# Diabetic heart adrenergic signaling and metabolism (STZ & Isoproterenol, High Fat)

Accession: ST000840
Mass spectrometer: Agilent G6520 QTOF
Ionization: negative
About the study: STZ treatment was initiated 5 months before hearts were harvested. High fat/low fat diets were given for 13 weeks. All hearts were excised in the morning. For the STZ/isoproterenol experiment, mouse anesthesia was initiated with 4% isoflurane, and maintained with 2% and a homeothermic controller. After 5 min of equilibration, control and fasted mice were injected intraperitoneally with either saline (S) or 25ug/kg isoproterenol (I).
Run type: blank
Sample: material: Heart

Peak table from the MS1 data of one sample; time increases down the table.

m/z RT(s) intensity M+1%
174.059 966 7.1e2 -
311.906 966 6.8e2 -
347.212 966 5.6e2 -
219.848 967 6.5e2 -
132.985 967 5.6e2 -
339.034 968 7.7e2 -
491.276 968 5.8e2 -
513.298 968 5.1e2 -
503.281 970 9.2e2 -
257.927 970 9.2e2 -
1159.990 970 8.4e2 -
141.019 970 6.1e2 -
172.833 970 5.2e2 -
297.822 971 7.6e2 -
155.948 972 9.5e2 -
476.331 972 7.8e2 -
168.836 972 6.4e2 -
248.973 974 7.8e2 -
448.279 974 7.0e2 -
209.933 974 6.9e2 -
132.869 974 6.3e2 -
444.244 974 5.6e2 -
141.017 976 6.9e2 -
515.287 976 6.6e2 -
673.357 976 6.1e2 -
270.901 977 6.3e2 -
607.381 978 5.6e2 -
197.956 978 5.1e2 -
283.265 979 9.2e2 -
459.311 979 7.4e2 -
120.038 979 7.3e2 -
470.256 979 6.0e2 -
488.287 980 7.5e2 -
462.282 980 6.6e2 -
327.021 981 6.4e2 -
306.078 981 6.4e2 -
260.922 981 5.3e2 -
643.367 981 5.2e2 -
435.281 983 9.6e2 -
259.921 983 6.5e2 -
